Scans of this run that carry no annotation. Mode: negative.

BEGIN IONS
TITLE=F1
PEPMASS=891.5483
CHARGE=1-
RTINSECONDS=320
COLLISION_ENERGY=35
100.9329 84
102.8932 5
115.9200 51
122.1041 6
158.9745 100
160.8235 7
207.7955 9
219.9729 8
346.9756 8
385.1303 8
440.2036 9
465.4416 9
736.5964 10
END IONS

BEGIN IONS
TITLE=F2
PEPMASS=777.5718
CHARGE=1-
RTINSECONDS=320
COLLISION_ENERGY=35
116.0708 3
130.0862 4
168.1129 6
185.1647 2
186.1234 5
298.2481 2
336.3253 3
405.3464 4
411.2589 6
488.4198 34
506.4304 31
536.4408 15
731.5665 100
END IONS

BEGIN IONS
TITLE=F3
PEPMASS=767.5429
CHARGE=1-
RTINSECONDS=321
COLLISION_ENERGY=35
130.0867 6
168.1134 8
349.9549 5
411.2580 5
482.4205 5
488.4206 13
489.4235 30
506.4317 12
507.4339 32
536.4418 5
537.4437 7
715.8882 5
722.5770 24
732.5695 100
END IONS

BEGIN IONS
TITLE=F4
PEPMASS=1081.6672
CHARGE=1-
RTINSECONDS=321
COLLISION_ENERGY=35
144.1416 5
203.0807 4
316.7643 5
377.1156 5
394.9977 5
451.0295 4
565.5298 5
666.6651 5
770.5939 4
828.4062 5
1001.6656 33
1045.6910 100
1059.9862 6
1081.6616 7
END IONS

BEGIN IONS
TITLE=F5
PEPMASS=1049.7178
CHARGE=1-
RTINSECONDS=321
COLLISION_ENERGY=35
144.9868 14
179.9667 15
189.1832 16
220.9994 15
229.9035 15
348.1656 16
495.2411 34
680.2418 16
751.3484 17
802.6994 17
897.6531 17
915.6619 66
959.6851 100
1003.7111 45
END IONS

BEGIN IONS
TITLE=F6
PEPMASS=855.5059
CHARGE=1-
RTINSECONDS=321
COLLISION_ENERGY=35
106.0758 48
112.9848 100
117.0881 54
119.9932 55
171.0097 69
357.0927 86
488.2675 95
505.4811 86
559.4410 87
801.0313 88
END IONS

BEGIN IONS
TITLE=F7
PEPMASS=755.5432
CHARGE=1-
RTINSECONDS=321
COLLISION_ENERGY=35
130.0863 6
168.1131 5
186.1233 4
425.2738 5
460.3846 2
462.4048 12
463.4070 27
470.7880 2
480.4150 14
481.4182 27
510.4220 3
511.4288 10
544.4807 2
720.5690 100
END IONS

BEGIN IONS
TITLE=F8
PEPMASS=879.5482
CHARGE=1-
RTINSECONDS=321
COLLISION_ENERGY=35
97.9262 2
100.9329 88
115.9200 46
138.9330 4
155.9301 4
158.9745 100
387.7285 4
END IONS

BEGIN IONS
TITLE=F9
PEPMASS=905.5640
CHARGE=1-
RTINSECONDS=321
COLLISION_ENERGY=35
99.9252 6
100.9330 75
115.9200 43
116.9280 2
158.9746 100
376.9948 2
582.4340 2
712.8124 3
726.3256 3
768.8139 2
811.5047 3
END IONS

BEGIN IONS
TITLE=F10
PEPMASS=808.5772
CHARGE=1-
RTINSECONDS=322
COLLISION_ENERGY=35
108.9520 6
126.1429 8
128.8310 7
135.9639 8
184.9821 7
203.1866 8
203.1988 9
331.3155 11
488.4197 19
506.4320 10
571.4474 12
730.8832 10
745.5817 61
808.5772 100
END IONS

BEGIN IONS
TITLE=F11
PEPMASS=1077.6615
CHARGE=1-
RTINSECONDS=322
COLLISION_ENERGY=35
107.8693 3
163.1559 3
247.8214 4
262.0201 4
333.0073 3
365.1612 5
493.0404 4
529.5681 4
699.4849 5
700.4045 5
853.9563 4
987.6505 5
1031.6554 100
1031.7797 5
END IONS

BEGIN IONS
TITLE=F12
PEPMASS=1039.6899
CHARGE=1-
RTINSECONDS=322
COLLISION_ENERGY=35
101.0521 16
152.8598 24
168.2159 31
169.8415 25
226.2272 33
283.1286 30
368.4488 34
495.2425 40
745.5851 64
915.6620 39
959.6859 100
END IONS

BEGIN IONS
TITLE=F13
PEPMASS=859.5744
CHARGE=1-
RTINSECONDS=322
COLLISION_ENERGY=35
96.9595 2
110.9752 3
112.9849 100
116.0554 2
139.0062 14
169.9805 3
170.1586 3
173.0205 4
407.7891 3
488.4214 5
598.8900 4
745.5825 17
806.9966 4
859.5774 6
END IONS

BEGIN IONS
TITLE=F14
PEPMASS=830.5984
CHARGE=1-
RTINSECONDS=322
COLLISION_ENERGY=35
130.0864 8
168.1130 6
186.1233 6
190.0906 2
196.1448 2
199.1798 3
336.3244 4
405.3471 4
425.2744 4
488.4196 42
506.4304 40
509.3481 3
536.4402 21
745.5818 100
END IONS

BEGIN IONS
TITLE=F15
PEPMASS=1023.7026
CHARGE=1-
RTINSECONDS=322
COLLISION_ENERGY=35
151.1734 10
448.4635 11
468.2581 20
495.2436 50
496.2502 13
713.3190 12
731.3648 12
736.8807 12
793.0692 10
871.6334 14
889.6474 62
914.5806 11
933.6710 100
977.6972 31
END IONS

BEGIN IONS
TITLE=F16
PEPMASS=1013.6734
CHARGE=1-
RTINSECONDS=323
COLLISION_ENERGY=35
142.9833 17
179.9660 17
719.5692 32
889.6454 55
933.6732 100
977.6943 20
END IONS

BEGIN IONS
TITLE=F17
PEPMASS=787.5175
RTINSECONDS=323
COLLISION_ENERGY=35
93.9603 46
98.1051 55
110.0490 51
112.9850 81
154.0653 73
262.8905 75
262.9957 82
295.2549 79
315.7475 82
437.8260 86
721.1009 100
END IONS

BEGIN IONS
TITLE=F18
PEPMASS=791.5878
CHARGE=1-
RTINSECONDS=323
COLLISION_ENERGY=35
130.0863 6
168.1130 5
186.1235 5
312.2638 2
336.3250 3
405.3463 3
425.2745 6
488.4196 33
506.4302 34
536.4406 17
745.5817 100
END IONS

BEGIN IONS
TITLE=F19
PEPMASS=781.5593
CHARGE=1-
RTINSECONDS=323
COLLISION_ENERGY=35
130.0863 7
168.1130 7
186.1234 5
199.1801 3
243.1697 2
312.2637 3
336.3250 4
405.3462 4
425.2744 7
488.4196 38
506.4303 39
536.4404 14
745.5819 100
781.5583 69
END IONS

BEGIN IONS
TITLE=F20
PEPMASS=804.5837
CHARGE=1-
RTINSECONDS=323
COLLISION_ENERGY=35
130.0866 5
168.1131 10
186.1237 6
310.3092 7
312.2642 5
379.3318 6
402.6993 4
425.2759 6
462.4045 35
480.4152 40
510.4261 16
515.4404 4
719.5663 100
758.5848 19
END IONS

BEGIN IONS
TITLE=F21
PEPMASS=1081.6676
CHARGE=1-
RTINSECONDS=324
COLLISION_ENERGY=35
225.0238 13
235.0160 11
256.8095 13
417.2812 15
443.1517 12
574.3488 17
599.0635 17
698.9959 14
1001.6643 24
1045.6901 100
END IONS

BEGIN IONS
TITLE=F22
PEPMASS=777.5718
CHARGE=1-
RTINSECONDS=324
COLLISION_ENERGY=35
130.0864 4
168.1129 6
186.1234 4
298.2480 3
336.3255 3
357.2331 2
380.0352 2
411.2591 5
488.4196 30
506.4305 27
536.4406 11
716.1143 3
721.0134 2
731.5661 100
END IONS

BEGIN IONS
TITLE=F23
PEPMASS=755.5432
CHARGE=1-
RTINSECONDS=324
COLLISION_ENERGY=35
130.0864 9
140.0707 3
168.1131 6
186.1236 6
310.3097 5
312.2635 3
379.3308 5
425.2744 8
462.4043 43
480.4148 44
510.4254 14
719.5663 100
755.5426 76
END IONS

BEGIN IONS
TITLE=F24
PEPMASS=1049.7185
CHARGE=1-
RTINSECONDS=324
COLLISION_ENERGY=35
118.0212 12
216.2481 15
247.1024 14
257.1292 17
280.3423 14
330.2969 14
348.8464 15
495.2418 36
512.4263 14
632.4339 14
915.6611 80
940.1903 16
959.6859 100
1003.7070 23
END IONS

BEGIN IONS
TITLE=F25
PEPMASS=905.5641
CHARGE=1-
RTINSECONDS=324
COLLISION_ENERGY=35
99.9250 5
100.9329 70
115.9200 53
116.9279 2
158.9746 100
829.5194 3
END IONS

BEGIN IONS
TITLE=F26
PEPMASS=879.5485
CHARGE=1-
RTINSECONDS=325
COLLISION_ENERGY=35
100.9329 63
115.9200 47
158.9746 100
193.7913 2
289.0532 2
398.7424 2
426.8938 2
739.6015 2
END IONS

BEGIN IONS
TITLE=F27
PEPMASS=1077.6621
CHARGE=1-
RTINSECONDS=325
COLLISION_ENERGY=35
114.9435 13
127.0623 12
139.9393 11
165.0860 14
715.5131 18
915.1280 17
1031.6575 100
END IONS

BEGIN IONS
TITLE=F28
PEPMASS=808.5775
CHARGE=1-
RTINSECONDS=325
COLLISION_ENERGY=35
130.0865 6
190.0475 5
435.9730 5
439.2506 5
472.9934 7
488.4212 13
500.8050 7
506.4302 14
536.4390 9
544.0610 6
547.8241 6
672.3562 7
745.5829 77
808.5777 100
END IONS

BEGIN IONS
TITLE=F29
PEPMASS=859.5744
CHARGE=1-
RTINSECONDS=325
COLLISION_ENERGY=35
112.9849 100
139.0061 8
200.1934 2
245.9800 2
488.4191 3
504.0989 2
506.4312 6
536.4423 4
745.5815 17
859.5727 5
END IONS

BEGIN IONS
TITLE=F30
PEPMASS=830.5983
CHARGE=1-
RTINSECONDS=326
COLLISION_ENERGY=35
130.0863 4
168.1132 6
186.1235 4
336.3261 3
405.3459 4
425.2745 6
488.4199 34
506.4305 37
536.4410 18
745.5822 100
END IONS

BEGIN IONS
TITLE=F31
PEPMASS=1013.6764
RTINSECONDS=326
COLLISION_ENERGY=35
119.9883 45
124.0073 42
124.1319 45
184.9641 66
224.9531 67
351.7417 81
562.1423 79
810.4872 85
834.2798 86
933.6758 100
END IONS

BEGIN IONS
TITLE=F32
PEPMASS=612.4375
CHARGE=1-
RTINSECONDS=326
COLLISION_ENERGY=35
99.2142 7
134.4189 7
147.2685 8
147.2863 8
147.2953 14
147.3052 14
147.3146 35
147.3242 16
147.3333 11
173.4041 51
480.2959 11
512.5735 8
612.4388 100
END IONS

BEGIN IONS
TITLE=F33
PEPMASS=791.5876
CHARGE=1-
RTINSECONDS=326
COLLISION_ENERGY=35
130.0864 7
168.1131 6
186.1235 5
199.1802 2
312.2637 3
336.3253 4
405.3463 4
425.2746 6
488.4198 37
506.4304 36
536.4408 19
745.5822 100
END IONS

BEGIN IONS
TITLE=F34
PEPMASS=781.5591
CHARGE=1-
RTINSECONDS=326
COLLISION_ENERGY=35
130.0863 8
168.1129 8
186.1233 6
199.1801 3
243.1696 3
312.2636 4
336.3248 5
405.3459 4
425.2744 7
488.4196 43
506.4302 42
536.4406 15
745.5818 100
781.5582 73
END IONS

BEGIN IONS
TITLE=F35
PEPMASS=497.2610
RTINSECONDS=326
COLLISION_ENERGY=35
90.9924 2
102.0915 2
115.1533 2
243.7503 2
248.2122 2
272.0393 5
276.8824 2
391.2308 3
396.4063 2
497.2611 100
END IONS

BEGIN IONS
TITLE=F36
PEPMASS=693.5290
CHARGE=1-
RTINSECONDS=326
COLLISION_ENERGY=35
230.8659 2
356.3580 2
501.5543 2
517.4598 19
629.5184 2
647.5297 4
693.5280 100
END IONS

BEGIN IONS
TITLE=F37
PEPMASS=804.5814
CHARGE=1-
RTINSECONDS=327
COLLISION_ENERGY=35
130.0866 10
168.1131 11
186.1239 5
276.2002 5
312.2636 6
379.3304 5
425.2746 5
462.4047 35
480.4148 36
482.7747 5
510.4258 19
719.5667 100
758.5853 24
790.8637 4
END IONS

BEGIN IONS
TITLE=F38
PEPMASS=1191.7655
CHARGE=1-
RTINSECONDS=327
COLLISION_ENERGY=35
119.9462 18
200.9304 16
221.1533 29
248.2448 17
251.2842 22
277.1795 32
288.8157 19
604.4277 22
887.9517 22
915.5947 100
969.6051 92
1028.8738 23
END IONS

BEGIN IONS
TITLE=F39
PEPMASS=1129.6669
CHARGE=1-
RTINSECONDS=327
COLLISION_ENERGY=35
112.9829 7
161.1210 9
167.8338 10
241.9393 9
292.7599 11
314.0471 12
411.2745 10
529.8811 13
550.2626 17
1049.6650 32
1093.6904 100
END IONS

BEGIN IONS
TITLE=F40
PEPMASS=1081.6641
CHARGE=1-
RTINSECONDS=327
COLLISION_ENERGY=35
114.9644 18
136.0927 24
143.0007 25
162.8646 28
195.0913 33
280.1592 34
283.3050 32
399.0640 36
431.9887 34
449.2819 33
839.7083 34
1001.6738 41
1045.6899 100
END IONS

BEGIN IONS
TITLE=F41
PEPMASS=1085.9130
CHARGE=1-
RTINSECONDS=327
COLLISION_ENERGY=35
122.0135 28
132.1609 28
166.1751 36
299.0662 41
354.3113 42
423.1884 51
681.9598 44
745.5804 100
764.1486 49
876.3919 49
905.5294 43
END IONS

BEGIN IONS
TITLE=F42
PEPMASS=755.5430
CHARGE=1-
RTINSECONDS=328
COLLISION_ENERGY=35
130.0864 8
168.1132 7
380.3350 3
426.2773 3
446.8600 3
454.2346 3
462.4043 15
463.4071 29
480.4142 11
481.4184 33
510.4254 4
511.4281 10
646.5678 2
720.5693 100
END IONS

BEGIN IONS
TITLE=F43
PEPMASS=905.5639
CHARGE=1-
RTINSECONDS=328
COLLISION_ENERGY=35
99.9251 3
100.9330 66
115.9200 52
158.9747 100
END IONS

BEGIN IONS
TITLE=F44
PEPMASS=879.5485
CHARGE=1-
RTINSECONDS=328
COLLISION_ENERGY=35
100.9329 80
109.8976 4
115.9199 59
116.1522 4
116.9359 4
128.1132 4
150.0833 5
157.0445 5
158.9745 100
165.1928 4
239.8995 5
245.1082 6
246.2550 5
529.1083 6
END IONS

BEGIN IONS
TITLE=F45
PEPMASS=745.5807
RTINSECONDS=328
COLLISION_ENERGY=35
168.0419 15
488.4200 3
506.4297 2
685.5256 100
745.5807 7
END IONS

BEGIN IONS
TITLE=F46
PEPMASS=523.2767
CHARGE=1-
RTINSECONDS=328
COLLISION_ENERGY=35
182.9763 1
223.7898 1
238.2944 1
272.0401 3
324.7565 1
327.0584 3
495.1099 1
523.2769 100
END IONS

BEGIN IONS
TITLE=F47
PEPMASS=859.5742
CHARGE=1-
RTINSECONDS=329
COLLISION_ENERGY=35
112.9849 100
124.1110 3
124.8530 3
139.0064 3
214.0463 4
234.9465 4
265.7950 4
273.1475 4
278.0433 3
481.0479 4
488.4172 7
506.4321 7
745.5828 19
859.5690 5
END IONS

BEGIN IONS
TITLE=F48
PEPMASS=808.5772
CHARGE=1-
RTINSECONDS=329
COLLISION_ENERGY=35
89.8721 11
99.0952 14
140.9630 21
143.1128 18
148.8204 19
269.1376 21
299.2465 27
314.7228 22
719.5675 77
746.5856 100
771.5957 27
END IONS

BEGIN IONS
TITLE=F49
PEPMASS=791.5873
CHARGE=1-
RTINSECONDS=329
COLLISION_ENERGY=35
130.0864 6
168.1130 6
186.1235 5
199.1802 2
312.2636 3
336.3250 4
405.3462 4
425.2745 7
488.4196 36
506.4302 36
536.4406 19
745.5817 100
END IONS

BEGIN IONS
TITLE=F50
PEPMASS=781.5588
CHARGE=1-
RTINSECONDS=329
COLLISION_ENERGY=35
130.0862 7
168.1129 6
186.1234 5
199.1800 3
243.1695 2
312.2636 4
336.3250 4
405.3462 5
425.2745 7
488.4196 41
506.4301 44
536.4405 15
745.5819 100
781.5581 70
END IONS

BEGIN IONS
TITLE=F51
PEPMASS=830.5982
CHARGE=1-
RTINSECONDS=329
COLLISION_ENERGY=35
130.0865 7
168.1131 6
186.1234 7
199.1805 3
336.3242 3
405.3450 4
425.2753 6
488.4194 35
506.4303 33
536.4401 22
551.2595 2
694.5333 2
745.5817 100
745.6580 4
END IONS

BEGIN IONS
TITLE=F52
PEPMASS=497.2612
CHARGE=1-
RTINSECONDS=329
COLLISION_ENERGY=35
272.0398 4
313.0421 1
497.2610 100
END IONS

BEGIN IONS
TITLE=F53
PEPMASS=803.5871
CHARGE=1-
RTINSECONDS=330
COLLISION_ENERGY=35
87.9927 6
103.9332 6
159.0448 10
168.1136 10
172.0935 10
240.7699 10
438.5258 12
462.4043 19
480.4133 22
719.5673 100
758.5859 73
END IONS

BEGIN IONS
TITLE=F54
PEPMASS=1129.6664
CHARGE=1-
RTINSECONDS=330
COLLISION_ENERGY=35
126.8476 9
130.0843 9
136.9228 8
137.1411 9
214.9641 11
243.9381 10
256.8711 14
264.8352 10
454.0574 10
550.2642 14
630.0469 11
896.5866 13
1049.6665 21
1093.6918 100
END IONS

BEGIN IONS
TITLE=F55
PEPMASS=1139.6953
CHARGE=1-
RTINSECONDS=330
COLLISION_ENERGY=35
128.0557 8
133.0520 11
163.0199 10
172.9680 9
186.9242 12
208.8573 11
227.7652 12
424.2263 12
438.3250 13
548.1984 13
550.2612 13
838.9092 15
1049.6646 25
1093.6915 100
END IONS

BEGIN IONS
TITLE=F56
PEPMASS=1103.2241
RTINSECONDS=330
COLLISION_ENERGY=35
163.0995 71
199.0442 84
266.7891 76
312.0295 76
346.1101 86
407.8727 93
598.9414 82
785.8637 100
END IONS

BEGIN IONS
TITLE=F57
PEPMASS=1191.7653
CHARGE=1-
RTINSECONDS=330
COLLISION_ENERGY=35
112.9032 24
117.0538 23
151.1474 26
211.9293 30
212.1285 37
226.8938 30
527.5841 33
575.5607 42
915.5972 100
969.6039 53
END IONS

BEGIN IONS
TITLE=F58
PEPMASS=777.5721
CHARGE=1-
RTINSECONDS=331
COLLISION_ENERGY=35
168.1131 5
177.9222 4
186.1239 6
350.3420 4
488.4205 7
496.9294 5
500.5047 5
502.4355 18
506.4306 11
520.4460 20
536.4419 5
550.4551 12
582.6002 4
731.5666 100
END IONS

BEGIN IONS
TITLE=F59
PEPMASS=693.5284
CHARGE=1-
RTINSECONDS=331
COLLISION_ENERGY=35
116.1381 2
149.8804 2
149.9049 2
340.1241 3
342.6920 2
358.0423 3
468.5559 3
517.4597 18
525.5033 3
600.8165 3
646.9105 3
647.3378 4
647.5303 6
693.5275 100
END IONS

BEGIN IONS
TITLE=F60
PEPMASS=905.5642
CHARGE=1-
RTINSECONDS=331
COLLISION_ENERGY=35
99.9253 3
100.9329 67
115.9200 50
158.9746 100
788.3651 2
END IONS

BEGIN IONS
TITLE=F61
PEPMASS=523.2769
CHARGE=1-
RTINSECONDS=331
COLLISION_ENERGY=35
80.8834 1
138.1342 1
272.0399 3
286.0556 1
302.0019 1
313.0435 1
327.0582 3
395.8674 1
454.1169 1
523.2767 100
END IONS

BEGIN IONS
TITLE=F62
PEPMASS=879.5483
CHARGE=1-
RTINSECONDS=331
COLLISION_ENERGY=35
100.9329 63
109.0036 15
115.9200 28
137.9763 15
158.9745 100
187.9733 19
294.9254 20
419.7041 22
664.0161 23
END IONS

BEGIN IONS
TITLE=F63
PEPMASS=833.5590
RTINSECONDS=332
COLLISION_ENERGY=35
112.9850 100
113.1214 31
188.0360 44
208.0844 39
224.7416 43
335.8650 41
393.1245 47
428.1508 56
456.3684 60
477.3289 51
626.6071 45
663.0250 52
702.4775 52
748.5916 80
END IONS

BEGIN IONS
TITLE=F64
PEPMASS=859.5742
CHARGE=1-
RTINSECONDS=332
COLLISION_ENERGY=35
98.0101 3
103.0592 3
105.8500 3
112.9849 100
129.8998 3
134.1783 3
170.8968 4
175.1836 5
253.1870 5
285.7217 5
598.2698 6
745.5820 23
776.0782 5
859.5647 6
END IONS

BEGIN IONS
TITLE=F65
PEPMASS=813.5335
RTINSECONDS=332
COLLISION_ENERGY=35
95.9215 43
112.9846 68
115.9633 56
128.8300 62
145.9576 67
209.0121 77
308.8994 80
319.3078 100
497.1040 90
598.0129 88
790.4584 92
END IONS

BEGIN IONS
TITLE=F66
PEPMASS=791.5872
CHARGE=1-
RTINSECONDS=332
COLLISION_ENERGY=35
130.0865 7
168.1131 7
186.1236 6
199.1803 3
312.2638 3
336.3252 4
405.3464 4
425.2745 6
488.4197 37
506.4303 34
536.4405 19
745.5817 100
END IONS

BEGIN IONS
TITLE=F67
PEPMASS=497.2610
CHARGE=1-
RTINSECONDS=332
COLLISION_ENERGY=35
272.0401 5
313.0430 1
327.0580 1
497.2614 100
END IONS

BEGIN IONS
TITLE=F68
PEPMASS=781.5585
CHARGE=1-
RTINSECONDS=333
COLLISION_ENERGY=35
130.0863 10
140.0705 2
168.1129 6
186.1232 6
243.1698 2
312.2635 4
336.3256 4
405.3463 5
425.2744 7
488.4199 42
506.4306 40
536.4407 15
745.5825 100
781.5591 71
END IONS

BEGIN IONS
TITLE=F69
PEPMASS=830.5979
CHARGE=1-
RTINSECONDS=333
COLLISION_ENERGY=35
130.0865 4
143.0599 4
168.1135 8
181.0473 4
205.7789 4
221.8082 4
227.8296 4
325.0679 5
405.3458 6
425.2740 7
488.4202 35
506.4307 32
536.4402 18
745.5824 100
END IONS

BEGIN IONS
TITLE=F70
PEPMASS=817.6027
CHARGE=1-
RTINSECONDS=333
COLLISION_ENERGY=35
130.0865 6
168.1132 4
186.1232 6
201.0776 2
312.2648 3
362.3392 5
425.2751 2
446.9338 3
514.4349 37
532.4460 34
562.4554 17
577.2755 2
673.7246 3
771.5967 100
END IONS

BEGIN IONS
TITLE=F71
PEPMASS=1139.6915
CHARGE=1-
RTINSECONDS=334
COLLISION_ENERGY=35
177.7933 69
184.9941 67
287.8858 80
818.2426 88
869.2424 94
885.2197 92
927.1205 90
968.0379 100
971.2587 93
1093.6970 94
END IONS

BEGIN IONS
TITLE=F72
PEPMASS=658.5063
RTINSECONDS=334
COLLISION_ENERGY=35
81.0227 3
137.8260 3
173.0768 3
209.1815 2
375.2368 13
462.2843 12
480.2950 100
509.3453 2
545.9410 3
594.3842 4
612.3915 57
658.5056 68
END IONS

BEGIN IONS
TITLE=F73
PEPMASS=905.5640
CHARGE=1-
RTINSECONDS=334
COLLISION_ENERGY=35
99.9251 5
100.9329 73
115.9200 56
158.9745 100
164.1296 3
169.1371 3
171.1736 4
173.2199 3
182.2369 3
385.4764 5
755.2549 5
903.2504 5
END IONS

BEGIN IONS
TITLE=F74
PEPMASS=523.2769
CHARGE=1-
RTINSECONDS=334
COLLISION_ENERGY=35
84.0603 1
112.9850 2
116.1104 1
165.8379 1
183.8557 1
200.8737 1
228.8565 1
234.2654 1
272.0400 4
327.0589 4
520.1367 1
523.2767 100
END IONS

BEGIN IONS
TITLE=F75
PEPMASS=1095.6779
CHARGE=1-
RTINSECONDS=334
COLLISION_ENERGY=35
109.8760 7
114.9359 6
164.8377 8
204.2603 8
304.8789 11
397.9181 9
754.0300 13
1013.6625 17
1015.6750 26
1057.6885 25
1059.7032 100
END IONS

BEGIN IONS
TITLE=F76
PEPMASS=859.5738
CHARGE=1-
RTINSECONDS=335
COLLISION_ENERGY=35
92.1106 5
112.9848 100
116.8691 8
131.0502 8
134.0270 8
671.3853 11
745.5804 14
END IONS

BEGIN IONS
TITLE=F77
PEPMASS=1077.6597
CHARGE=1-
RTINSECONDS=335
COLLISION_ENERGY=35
192.0069 5
236.1023 6
299.7155 5
307.0108 6
368.8973 5
521.8656 5
554.2389 8
564.1890 5
570.4268 6
864.5555 8
893.3682 6
940.2220 6
1031.5403 5
1031.6543 100
END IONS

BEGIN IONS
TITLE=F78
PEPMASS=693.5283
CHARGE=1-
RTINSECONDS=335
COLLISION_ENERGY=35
104.1167 2
110.9099 1
114.1213 2
149.0218 2
236.2114 2
499.4504 3
517.4600 25
578.9020 2
647.3288 2
647.5241 3
693.5279 100
END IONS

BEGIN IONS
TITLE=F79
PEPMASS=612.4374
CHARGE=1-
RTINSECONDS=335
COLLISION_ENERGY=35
77.0298 18
110.9269 20
112.9848 27
129.1731 23
262.7241 19
303.3356 20
310.8826 20
480.2943 39
612.4375 100
END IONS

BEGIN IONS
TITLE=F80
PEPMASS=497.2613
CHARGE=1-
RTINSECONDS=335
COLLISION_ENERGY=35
173.4085 4
272.0399 4
497.2612 100
END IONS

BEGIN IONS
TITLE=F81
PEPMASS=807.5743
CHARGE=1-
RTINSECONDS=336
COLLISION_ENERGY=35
112.9848 30
130.0865 15
168.1130 12
263.7508 10
514.4357 37
532.4467 38
576.3839 13
629.3250 12
629.5189 13
685.2758 11
693.5285 35
761.4191 36
771.5974 100
807.5732 71
END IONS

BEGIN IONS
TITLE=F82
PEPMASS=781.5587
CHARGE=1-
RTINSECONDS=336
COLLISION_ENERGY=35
130.0863 8
168.1129 11
181.0972 2
186.1234 8
199.1804 3
312.2638 4
336.3256 4
405.3464 4
425.2741 7
488.4198 45
506.4306 41
536.4407 14
745.5825 100
781.5588 68
END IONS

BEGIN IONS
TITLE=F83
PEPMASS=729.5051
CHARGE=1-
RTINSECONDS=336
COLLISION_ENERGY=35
158.0848 4
201.7696 4
489.9106 5
497.5064 4
517.4631 11
655.8895 4
661.4636 5
693.5336 100
END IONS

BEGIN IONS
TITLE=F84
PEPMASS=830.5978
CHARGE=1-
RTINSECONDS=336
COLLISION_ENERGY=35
154.9950 7
168.1134 7
173.0486 7
200.1389 8
282.1223 9
292.9126 7
477.9484 8
486.5273 9
488.4213 37
489.3637 7
506.4305 43
535.8994 8
536.4410 26
745.5826 100
END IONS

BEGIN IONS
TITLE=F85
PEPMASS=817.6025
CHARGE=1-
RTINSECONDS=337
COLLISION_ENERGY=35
124.1638 4
130.0865 6
168.1133 7
176.8905 4
184.0605 4
186.1237 6
301.8078 5
425.2738 6
431.3616 6
514.4356 48
532.4460 51
562.4569 21
657.8917 5
771.5972 100
END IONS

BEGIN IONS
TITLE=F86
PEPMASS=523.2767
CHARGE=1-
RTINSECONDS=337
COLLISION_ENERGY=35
74.0919 3
108.9101 2
112.9848 3
198.9121 2
364.1287 3
377.6599 3
389.6997 2
523.2766 100
END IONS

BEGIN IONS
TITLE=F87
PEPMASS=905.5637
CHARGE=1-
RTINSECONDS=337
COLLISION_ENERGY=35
100.9329 100
115.9200 55
132.9871 6
158.9744 91
446.1484 10
611.4921 8
END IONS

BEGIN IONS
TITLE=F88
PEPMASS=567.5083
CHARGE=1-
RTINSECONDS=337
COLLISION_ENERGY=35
76.2177 8
78.5091 9
83.8670 7
102.7141 9
134.3692 9
147.3257 8
173.4068 100
239.7042 9
382.5024 9
400.7288 9
442.6096 9
499.4147 13
END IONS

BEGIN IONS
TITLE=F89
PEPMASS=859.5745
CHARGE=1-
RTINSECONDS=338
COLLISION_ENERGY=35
104.8522 9
112.9849 100
116.1286 10
133.9072 14
216.1331 15
318.2786 16
377.4057 18
600.1659 22
620.8710 16
683.8657 18
END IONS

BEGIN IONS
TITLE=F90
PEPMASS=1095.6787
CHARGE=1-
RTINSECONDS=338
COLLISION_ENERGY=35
125.9258 7
181.8268 8
234.1268 9
310.2909 10
321.6700 10
408.0773 10
486.5696 9
512.9327 9
533.9860 11
544.3201 12
728.5060 11
1015.6787 29
1057.6864 17
1059.7058 100
END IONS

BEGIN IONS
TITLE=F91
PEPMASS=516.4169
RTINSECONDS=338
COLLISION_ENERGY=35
78.9940 80
242.7788 95
342.3213 96
377.2142 100
END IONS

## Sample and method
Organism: Homo sapiens
Mass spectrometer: Obitrap ID-X Tribrid
Time: 834 days post-mortem
Material: tibial bone
Clinical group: deceased body donor
Decomposition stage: Skeletonised
Method: HILIC, negative ESI, metabolomics
Dataset: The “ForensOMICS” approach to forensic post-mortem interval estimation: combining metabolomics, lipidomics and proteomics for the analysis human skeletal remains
